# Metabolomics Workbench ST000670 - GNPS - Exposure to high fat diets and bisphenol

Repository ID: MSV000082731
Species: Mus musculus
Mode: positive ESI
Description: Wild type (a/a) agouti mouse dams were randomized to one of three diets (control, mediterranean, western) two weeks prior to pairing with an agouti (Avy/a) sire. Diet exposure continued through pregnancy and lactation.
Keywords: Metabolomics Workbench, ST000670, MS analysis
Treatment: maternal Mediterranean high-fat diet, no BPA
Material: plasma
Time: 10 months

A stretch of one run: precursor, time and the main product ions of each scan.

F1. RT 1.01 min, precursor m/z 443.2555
423.156, 100
443.257, 46
59.062, 25
419.181, 18
398.205, 18
264.134, 14
119.086, 11
350.101, 10
263.127, 9
419.208, 8
349.100, 7
406.167, 7
419.293, 5
423.194, 5
261.126, 4
147.121, 3
423.317, 3
401.305, 3

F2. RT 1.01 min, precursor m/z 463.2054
423.155, 100
463.209, 78
443.250, 76
443.327, 32
59.062, 30
398.189, 25
263.126, 23
264.130, 22
443.292, 22
333.282, 21
443.272, 19
423.202, 18
406.159, 18
422.180, 16
398.202, 13
350.101, 12
423.182, 12
120.087, 11

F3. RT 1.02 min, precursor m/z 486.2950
486.294, 100
88.112, 76
472.279, 40
472.307, 34
472.357, 26
463.356, 24
423.157, 22
427.208, 20
119.083, 17
472.203, 16
443.294, 13
441.232, 13
463.214, 11
173.129, 11
443.268, 10
399.249, 10
472.157, 8
463.284, 8

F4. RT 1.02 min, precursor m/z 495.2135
184.073, 100
495.215, 99
486.298, 33
185.075, 27
124.998, 9
463.203, 7
469.254, 6
472.294, 6
443.254, 5
437.186, 5
477.315, 4
435.153, 4
472.266, 3
469.366, 3
477.325, 3
86.093, 2
97.077, 2
493.590, 2

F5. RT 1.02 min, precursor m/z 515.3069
515.312, 100
495.326, 42
495.214, 37
184.073, 24
59.062, 19
185.078, 7
101.108, 3
486.297, 3
416.220, 2
477.323, 2
497.264, 2
119.085, 2
100.111, 2
497.287, 1
124.999, 1
120.089, 1
495.269, 1
312.258, 1

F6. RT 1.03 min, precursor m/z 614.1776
614.181, 100
515.311, 41
555.168, 13
495.214, 6
495.325, 4
515.365, 3
230.248, 3
184.075, 2
515.227, 1
456.221, 1
515.414, 1
515.198, 1
498.446, 1
496.150, 1
612.324, 1
597.402, 1
540.300, 1

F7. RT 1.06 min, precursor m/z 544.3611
518.322, 100
184.073, 40
500.313, 11
88.112, 3

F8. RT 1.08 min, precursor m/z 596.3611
572.439, 100
596.355, 98
184.072, 36
566.328, 29
555.406, 11
415.253, 10
579.298, 5
572.328, 5
566.275, 4
431.220, 4
490.296, 4
493.182, 4
572.363, 3
133.087, 3
572.222, 3
506.252, 3
371.223, 3
124.997, 3

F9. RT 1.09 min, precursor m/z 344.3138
327.076, 100
149.022, 48
344.314, 34
205.086, 19
313.144, 18
313.203, 15
152.061, 14
157.100, 11
233.035, 11
281.249, 10
313.120, 9
88.114, 9
226.135, 7
327.202, 6
327.255, 6
313.101, 6
313.221, 6
309.218, 6

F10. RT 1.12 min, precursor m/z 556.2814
556.280, 100
542.322, 91
483.245, 18
497.204, 15
525.181, 14
184.072, 12
542.210, 7
104.108, 5
506.263, 5
337.270, 4
521.416, 4
371.220, 4
524.312, 4
506.330, 4
542.386, 3
146.982, 2
542.429, 2

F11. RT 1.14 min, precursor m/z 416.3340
397.200, 100
416.336, 92
119.085, 32
399.208, 30
135.080, 26
263.126, 23
120.091, 15
207.097, 12
133.067, 12
414.240, 10
265.135, 10
85.030, 8
397.232, 8
343.129, 8
399.252, 6
264.128, 6
295.232, 4
199.115, 4

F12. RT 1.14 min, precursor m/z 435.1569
435.159, 100
416.336, 81
397.198, 43
399.207, 23
416.212, 18
263.128, 15
416.265, 10
265.138, 9
207.103, 6
416.287, 6
343.130, 4
319.312, 4
201.125, 4
133.066, 4
399.179, 3
264.135, 3
185.134, 2
159.115, 2
